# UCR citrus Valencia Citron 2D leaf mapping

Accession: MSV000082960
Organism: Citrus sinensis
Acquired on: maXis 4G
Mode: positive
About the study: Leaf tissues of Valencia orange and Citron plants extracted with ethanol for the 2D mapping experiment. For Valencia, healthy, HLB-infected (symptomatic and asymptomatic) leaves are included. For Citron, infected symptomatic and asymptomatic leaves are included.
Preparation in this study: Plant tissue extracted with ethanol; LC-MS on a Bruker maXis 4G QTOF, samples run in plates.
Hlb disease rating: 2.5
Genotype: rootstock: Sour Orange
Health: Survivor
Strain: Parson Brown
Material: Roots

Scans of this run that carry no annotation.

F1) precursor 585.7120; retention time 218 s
MZ = [105.0347, 148.1604, 177.2278, 185.0976, 207.0664, 292.1313, 322.2169, 337.1090, 354.6591, 376.6683, 377.1702, 419.2882, 423.1497, 546.8217]
abundance = [104, 165, 107, 96, 120, 115, 115, 248, 397, 1000, 877, 112, 93, 109]

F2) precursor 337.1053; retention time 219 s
MZ = [152.1059, 164.0203, 196.0262, 202.0602, 203.1566, 252.1008, 273.0743, 276.9123, 278.1124, 293.0450, 304.9944, 314.9260, 334.4068, 337.1023]
abundance = [98, 95, 95, 105, 101, 134, 95, 114, 108, 118, 101, 111, 108, 1000]

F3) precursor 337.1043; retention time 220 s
MZ = [96.0892, 188.9964, 205.0902, 219.0947, 220.0558, 228.0600, 251.1051, 258.1251, 270.1029, 271.1201, 294.8940, 304.1298, 326.0628, 337.1026]
abundance = [110, 103, 113, 85, 113, 97, 100, 85, 110, 88, 129, 91, 88, 1000]

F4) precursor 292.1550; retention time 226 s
MZ = [130.0656, 131.0679, 159.0577, 161.0701, 189.0551, 198.0759, 232.0989, 233.1064, 234.1104, 247.0927, 251.0696, 259.0847, 290.1288, 292.1530]
abundance = [502, 91, 36, 94, 105, 72, 65, 309, 95, 77, 53, 38, 1000, 57]

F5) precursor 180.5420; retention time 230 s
MZ = [81.0339, 111.9654, 113.9638, 128.0610, 129.9822, 131.0482, 149.0184, 156.0253, 158.0371, 159.0533, 160.0306, 168.0134, 169.0332, 178.0407]
abundance = [104, 73, 166, 59, 76, 66, 118, 121, 55, 83, 180, 97, 1000, 567]

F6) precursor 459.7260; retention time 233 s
MZ = [159.0784, 219.1285, 229.0913, 323.1335, 353.6742, 354.1681, 360.6784, 396.1914, 429.6847, 439.1136, 445.7187, 446.2268, 450.7106, 459.7249]
abundance = [16, 16, 25, 14, 19, 18, 22, 20, 14, 22, 27, 23, 27, 1000]

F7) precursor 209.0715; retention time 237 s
MZ = [84.9571, 109.0653, 116.0033, 157.0335, 175.0414, 176.0450, 177.0501, 184.9656, 186.0583, 189.0590, 191.7779, 200.0644, 201.0616, 209.0677]
abundance = [318, 255, 255, 545, 609, 555, 291, 1000, 255, 582, 391, 354, 354, 636]

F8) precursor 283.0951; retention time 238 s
MZ = [159.1187, 169.9382, 203.1847, 207.9727, 213.0462, 215.0264, 227.0237, 243.1073, 252.1047, 253.0979, 265.0861, 266.9481, 277.1250, 283.0981]
abundance = [32, 30, 38, 36, 89, 36, 39, 74, 50, 60, 33, 51, 44, 1000]

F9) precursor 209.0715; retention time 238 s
MZ = [84.9569, 97.9901, 133.0991, 143.9987, 159.0412, 162.0048, 165.0692, 168.9534, 185.0479, 186.9600, 187.0317, 189.0527, 197.0596, 209.0692]
abundance = [215, 437, 177, 291, 152, 171, 158, 158, 291, 272, 285, 323, 165, 1000]

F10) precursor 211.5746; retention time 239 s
MZ = [84.9574, 120.9792, 145.0458, 155.0907, 176.0385, 185.0489, 187.0627, 188.0586, 193.1440, 194.0512, 198.0729, 199.0602, 207.0732, 209.0726]
abundance = [494, 319, 308, 330, 692, 527, 505, 330, 341, 406, 857, 846, 363, 1000]

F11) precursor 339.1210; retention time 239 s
MZ = [105.0691, 167.0546, 225.9687, 230.1059, 249.0909, 254.8847, 275.1633, 285.1065, 302.0605, 321.1032, 322.8754, 324.7720, 337.1068, 339.1210]
abundance = [44, 54, 71, 56, 54, 70, 73, 48, 54, 83, 58, 68, 678, 1000]

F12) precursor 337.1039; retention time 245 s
MZ = [120.0916, 161.1331, 167.1069, 201.1658, 237.1030, 246.3028, 257.0520, 265.0456, 276.9057, 287.0377, 306.0980, 314.1515, 323.0415, 337.1021]
abundance = [73, 89, 91, 94, 76, 86, 73, 65, 102, 65, 65, 91, 78, 1000]

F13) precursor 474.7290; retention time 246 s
MZ = [229.0895, 243.0998, 272.1140, 289.0838, 438.1165, 443.1476, 460.7361, 465.7277, 466.1787, 466.7372, 467.7359, 468.2291, 473.2050, 474.7306]
abundance = [37, 26, 40, 29, 27, 24, 24, 59, 24, 36, 27, 39, 35, 1000]

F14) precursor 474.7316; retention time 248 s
MZ = [164.1372, 219.1799, 342.1036, 367.6566, 396.1915, 411.2048, 426.1950, 459.7381, 460.2444, 460.7403, 465.7323, 466.2180, 467.7557, 474.7304]
abundance = [22, 22, 19, 20, 22, 31, 23, 21, 28, 46, 92, 37, 25, 1000]

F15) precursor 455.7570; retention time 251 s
MZ = [86.0969, 136.0744, 157.0993, 224.1054, 242.1130, 300.1489, 321.1536, 339.1718, 365.0366, 390.2299, 391.0532, 410.2398, 438.2339, 455.7623]
abundance = [1000, 216, 140, 149, 257, 114, 166, 277, 143, 114, 125, 207, 184, 120]

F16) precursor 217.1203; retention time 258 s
MZ = [127.1028, 161.0355, 170.0452, 172.0423, 175.0351, 176.9331, 177.0038, 178.0092, 179.2076, 184.0444, 193.0586, 202.0515, 212.9561, 217.1176]
abundance = [94, 94, 109, 141, 88, 84, 106, 100, 94, 241, 109, 156, 100, 1000]

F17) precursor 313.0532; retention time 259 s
MZ = [83.0481, 105.0384, 149.0589, 178.0792, 194.0828, 198.0710, 219.0692, 242.9965, 276.0656, 280.2520, 292.1623, 296.1291, 297.0712, 313.0512]
abundance = [70, 81, 143, 64, 62, 66, 56, 88, 70, 66, 58, 73, 83, 1000]

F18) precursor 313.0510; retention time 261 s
MZ = [149.0607, 150.0630, 189.9684, 241.0505, 241.0898, 243.0093, 258.0369, 259.0618, 271.0957, 272.0534, 279.0641, 298.8948, 300.0666, 313.0504]
abundance = [292, 181, 96, 103, 92, 277, 96, 100, 85, 92, 103, 107, 118, 1000]

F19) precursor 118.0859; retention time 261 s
MZ = [105.5182, 118.0865]
abundance = [103, 1000]

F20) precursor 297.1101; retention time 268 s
MZ = [162.9803, 175.0433, 185.1300, 192.9402, 199.0500, 206.0830, 232.9236, 243.1022, 273.0872, 277.2147, 278.0806, 279.1027, 279.2354, 297.1100]
abundance = [27, 32, 23, 37, 23, 26, 63, 23, 70, 52, 27, 33, 24, 1000]

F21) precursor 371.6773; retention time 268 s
MZ = [93.0699, 137.0071, 172.0485, 184.0916, 192.0563, 255.1050, 259.1124, 262.1264, 328.1492, 336.0859, 340.6667, 355.1335, 357.6729, 371.6745]
abundance = [107, 109, 95, 138, 92, 112, 127, 124, 141, 98, 161, 104, 208, 1000]

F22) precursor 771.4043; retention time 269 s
MZ = [159.0931, 258.1523, 272.1771, 282.1780, 286.1465, 300.1719, 355.1677, 373.1755, 454.2293, 472.2208, 658.3270, 753.3899, 754.3932, 771.4049]
abundance = [205, 52, 105, 69, 85, 61, 121, 68, 111, 102, 62, 94, 65, 1000]

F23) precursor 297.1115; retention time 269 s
MZ = [132.0591, 146.0504, 158.9290, 210.0464, 234.9208, 250.0981, 250.1394, 251.0406, 252.9763, 266.2194, 274.0991, 277.2158, 283.0490, 295.1398]
abundance = [460, 540, 492, 492, 460, 587, 810, 444, 492, 540, 476, 1000, 492, 524]

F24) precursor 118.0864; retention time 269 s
MZ = [116.0594, 118.0874]
abundance = [83, 1000]

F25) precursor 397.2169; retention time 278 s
MZ = [121.0680, 173.0999, 195.0841, 201.0387, 204.1012, 225.0855, 231.0798, 256.9214, 275.1088, 303.1386, 313.0211, 313.0988, 362.1137, 395.1829]
abundance = [232, 150, 142, 124, 120, 139, 195, 161, 124, 1000, 139, 142, 127, 180]

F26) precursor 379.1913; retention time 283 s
MZ = [95.0100, 159.0089, 160.0122, 229.0870, 266.0728, 275.0808, 371.1042, 379.1915]
abundance = [105, 1000, 63, 32, 42, 28, 31, 265]

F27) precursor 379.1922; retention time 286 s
MZ = [95.0097, 119.0846, 159.0080, 175.0438, 190.9964, 232.0685, 247.0620, 283.0861, 291.0868, 313.1475, 362.0949, 366.1362, 366.1656, 379.1883]
abundance = [86, 84, 1000, 132, 95, 208, 148, 86, 97, 82, 84, 204, 89, 360]

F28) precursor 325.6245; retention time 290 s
MZ = [95.0116, 146.9587, 149.0662, 160.9924, 180.0868, 203.0412, 231.0665, 259.1062, 263.1215, 282.0922, 285.1096, 286.1168, 294.1046, 302.0951]
abundance = [444, 282, 253, 239, 232, 268, 317, 430, 225, 1000, 345, 359, 408, 662]

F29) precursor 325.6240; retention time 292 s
MZ = [95.0157, 105.0314, 112.9565, 192.0327, 203.0371, 239.0655, 244.0802, 255.0686, 264.2348, 282.0978, 288.8555, 298.1161, 302.0850, 303.1019]
abundance = [724, 517, 621, 672, 724, 655, 535, 776, 552, 604, 586, 707, 1000, 586]

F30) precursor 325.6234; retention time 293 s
MZ = [146.0331, 155.0201, 155.0855, 221.0849, 241.0531, 242.1204, 255.0628, 269.1302, 271.0987, 272.1161, 272.2823, 281.0703, 298.1202, 324.0926]
abundance = [606, 500, 651, 485, 439, 606, 682, 773, 667, 591, 561, 1000, 424, 439]

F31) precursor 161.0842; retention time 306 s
MZ = [81.0704, 105.0704, 107.0849, 108.0150, 119.0831, 120.0600, 137.0166, 138.0682]
abundance = [461, 577, 615, 519, 1000, 461, 711, 615]

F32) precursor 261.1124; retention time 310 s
MZ = [129.0646, 144.0815, 145.0828, 189.0567, 190.0592, 201.0555, 204.0387, 205.0485, 222.9275, 230.0549, 243.1063, 254.9616, 259.0972, 261.1092]
abundance = [220, 491, 376, 160, 139, 275, 143, 868, 119, 362, 394, 223, 373, 1000]

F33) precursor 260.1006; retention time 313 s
MZ = [144.0797, 189.0535, 199.0766, 201.0542, 205.0511, 217.0515, 217.0883, 227.0690, 229.0510, 230.0539, 231.0606, 243.0988, 244.0683, 260.0981]
abundance = [461, 276, 132, 138, 715, 446, 241, 302, 474, 162, 142, 155, 121, 1000]

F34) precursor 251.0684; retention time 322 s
MZ = [111.9520, 251.0683]
abundance = [5, 1000]

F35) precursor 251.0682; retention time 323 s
MZ = [232.1004, 251.0678]
abundance = [6, 1000]

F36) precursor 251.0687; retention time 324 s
MZ = [190.0575, 251.0685]
abundance = [6, 1000]

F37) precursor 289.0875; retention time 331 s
MZ = [159.0429, 175.0381, 183.0800, 187.0383, 211.0751, 229.0876, 248.0624, 251.0710, 257.0659, 266.0716, 267.0770, 275.0759, 276.0753, 285.0478]
abundance = [39, 56, 40, 38, 40, 177, 44, 94, 316, 779, 50, 1000, 46, 52]

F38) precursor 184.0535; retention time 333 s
MZ = [128.0605, 133.0468, 141.9576, 148.0266, 152.0282, 159.9707, 161.0111, 161.0377, 170.0417, 171.0415, 179.0463, 181.8449, 182.0546, 184.0535]
abundance = [115, 73, 78, 83, 149, 91, 48, 728, 1000, 51, 360, 48, 319, 123]

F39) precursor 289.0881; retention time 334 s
MZ = [175.0415, 187.0404, 211.0765, 229.0857, 248.0623, 251.0685, 257.0662, 266.0714, 267.0686, 275.0757, 276.0788, 277.0711, 285.0397, 287.0852]
abundance = [107, 56, 60, 286, 71, 161, 238, 998, 53, 1000, 77, 47, 94, 74]

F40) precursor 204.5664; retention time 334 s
MZ = [122.1085, 145.0284, 147.1173, 159.9981, 160.0178, 161.0366, 166.8006, 172.0228, 175.0477, 182.0506, 183.0281, 183.1214, 192.0388, 193.0714]
abundance = [315, 250, 593, 278, 306, 287, 278, 398, 241, 417, 278, 370, 1000, 454]

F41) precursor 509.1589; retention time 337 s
MZ = [251.0700, 265.0872, 267.0632, 269.0803, 281.0810, 282.0837, 283.0913, 284.1000, 299.0897, 303.0539, 380.1123, 451.1113, 488.1771, 509.1595]
abundance = [119, 54, 216, 79, 496, 109, 52, 43, 201, 29, 44, 39, 31, 1000]

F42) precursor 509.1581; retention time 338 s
MZ = [229.0883, 251.0712, 257.0600, 265.0815, 267.0687, 281.0788, 282.0834, 299.0904, 323.1477, 361.2623, 380.1137, 447.1820, 507.2007, 509.1569]
abundance = [69, 44, 34, 40, 102, 390, 94, 95, 34, 36, 39, 39, 45, 1000]

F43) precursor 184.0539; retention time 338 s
MZ = [97.9683, 105.0197, 105.0348, 132.0345, 133.0460, 142.9742, 152.0326, 159.9664, 161.0357, 170.0423, 173.0464, 179.0460, 182.0544, 184.0523]
abundance = [124, 92, 396, 74, 76, 71, 103, 152, 604, 1000, 87, 368, 184, 90]

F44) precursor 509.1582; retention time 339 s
MZ = [218.1140, 229.0853, 251.0694, 265.0930, 266.0725, 267.0634, 269.0736, 281.0797, 282.0831, 283.0959, 299.0872, 300.0956, 506.1836, 509.1622]
abundance = [59, 97, 334, 67, 92, 106, 57, 781, 194, 94, 270, 59, 56, 1000]

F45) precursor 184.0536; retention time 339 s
MZ = [105.0342, 125.9910, 128.0738, 133.0428, 142.0552, 153.0709, 161.0367, 170.0427, 172.0350, 172.9674, 179.0479, 180.0476, 182.0530, 184.0528]
abundance = [442, 116, 82, 93, 113, 146, 1000, 684, 123, 139, 180, 87, 301, 159]

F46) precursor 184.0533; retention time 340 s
MZ = [83.0779, 124.0363, 128.0636, 133.0423, 141.9615, 143.0259, 152.0324, 155.0885, 159.9713, 161.0378, 170.0423, 173.0464, 179.0482, 180.0537]
abundance = [90, 90, 98, 176, 84, 112, 155, 100, 108, 695, 1000, 82, 346, 131]

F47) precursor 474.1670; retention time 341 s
MZ = [229.0864, 230.0910, 246.0903, 247.0925, 251.0692, 252.0741, 266.0712, 269.0784, 270.0845, 275.0758, 303.0556, 360.1168, 371.1013, 380.1131]
abundance = [382, 48, 1000, 143, 387, 53, 84, 130, 40, 44, 45, 67, 102, 72]

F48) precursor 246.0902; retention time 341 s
MZ = [131.0500, 165.0713, 175.0369, 184.9665, 190.0583, 195.2299, 203.1790, 211.0694, 220.0654, 229.0895, 230.0874, 242.0903, 244.0569, 246.0871]
abundance = [213, 80, 149, 85, 122, 80, 90, 210, 93, 492, 197, 109, 80, 1000]

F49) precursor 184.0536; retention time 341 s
MZ = [105.0359, 142.0825, 152.0338, 156.0810, 161.0366, 161.1641, 161.2046, 165.0887, 170.0418, 172.0363, 173.0460, 179.0480, 180.0478, 182.0497]
abundance = [59, 64, 138, 57, 481, 66, 59, 68, 1000, 57, 167, 477, 68, 114]

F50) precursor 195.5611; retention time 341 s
MZ = [129.0697, 142.0442, 143.0258, 152.0300, 153.0294, 161.0363, 170.0423, 173.0470, 174.9751, 179.0472, 182.0516, 184.0524, 191.0579, 193.0578]
abundance = [63, 41, 79, 122, 41, 452, 1000, 69, 41, 335, 117, 65, 54, 552]

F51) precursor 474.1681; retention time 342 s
MZ = [229.0878, 230.0904, 246.0889, 247.0926, 251.0696, 257.0675, 264.0819, 266.0702, 269.0796, 275.0801, 357.1223, 360.1167, 371.1071, 380.1150]
abundance = [247, 40, 1000, 129, 289, 49, 27, 101, 105, 28, 24, 81, 119, 74]

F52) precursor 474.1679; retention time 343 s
MZ = [187.0358, 229.0858, 230.0921, 246.0888, 247.0946, 251.0681, 257.0660, 266.0698, 269.0726, 275.0757, 303.0532, 371.1098, 380.1117, 455.2097]
abundance = [124, 1000, 356, 877, 127, 488, 212, 432, 145, 151, 144, 264, 163, 169]

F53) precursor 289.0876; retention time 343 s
MZ = [153.0708, 187.0410, 229.0829, 248.0551, 251.0723, 257.0634, 266.0738, 267.0732, 269.0744, 273.0608, 275.0761, 278.0745, 284.0737, 287.0869]
abundance = [74, 88, 339, 86, 121, 149, 851, 93, 88, 100, 1000, 96, 112, 69]

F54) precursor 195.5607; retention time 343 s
MZ = [115.0114, 152.0333, 157.0664, 161.0370, 170.0416, 173.0478, 174.0780, 174.9792, 179.0474, 182.0480, 182.1611, 184.0528, 191.0551, 193.0588]
abundance = [36, 80, 51, 816, 1000, 90, 41, 38, 182, 146, 39, 103, 60, 226]

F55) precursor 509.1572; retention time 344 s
MZ = [219.0694, 229.0850, 251.0681, 252.0741, 259.0982, 269.0798, 281.0797, 282.0834, 299.0896, 300.0933, 322.1084, 386.1102, 401.1157, 509.1602]
abundance = [31, 35, 314, 44, 77, 93, 1000, 139, 247, 65, 41, 27, 38, 42]

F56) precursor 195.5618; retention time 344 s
MZ = [151.8887, 152.0349, 152.1221, 155.0875, 158.0614, 160.9947, 161.0368, 161.1983, 170.0425, 179.0458, 182.0547, 184.0584, 193.0562, 193.2307]
abundance = [63, 312, 37, 46, 40, 41, 695, 41, 1000, 185, 129, 90, 418, 65]

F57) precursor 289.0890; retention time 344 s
MZ = [173.0629, 175.0410, 179.0504, 187.0415, 211.0735, 213.0581, 229.0867, 251.0677, 257.0676, 259.0597, 266.0721, 274.0778, 275.0760, 278.0868]
abundance = [45, 99, 52, 85, 48, 45, 291, 154, 121, 118, 568, 46, 1000, 73]

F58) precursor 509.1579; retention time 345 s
MZ = [251.0680, 252.0708, 259.0964, 267.0568, 269.0774, 281.0789, 282.0842, 299.0889, 300.0940, 305.0862, 322.1046, 386.1108, 401.1174, 410.1177]
abundance = [294, 52, 55, 25, 80, 1000, 129, 330, 49, 32, 24, 25, 91, 22]

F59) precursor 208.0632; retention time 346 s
MZ = [155.0868, 167.0355, 169.0379, 170.0246, 179.0884, 183.0478, 184.9697, 185.0470, 189.9789, 190.0596, 194.0531, 200.0455, 206.0560, 208.0655]
abundance = [78, 97, 82, 202, 87, 70, 214, 1000, 76, 93, 751, 93, 150, 318]

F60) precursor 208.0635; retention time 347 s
MZ = [133.0258, 139.0234, 146.9597, 157.0670, 159.0862, 167.0357, 170.0239, 176.0415, 185.0486, 185.2036, 194.0519, 199.0567, 199.0775, 208.0605]
abundance = [52, 74, 52, 55, 96, 115, 184, 267, 1000, 123, 660, 93, 63, 376]
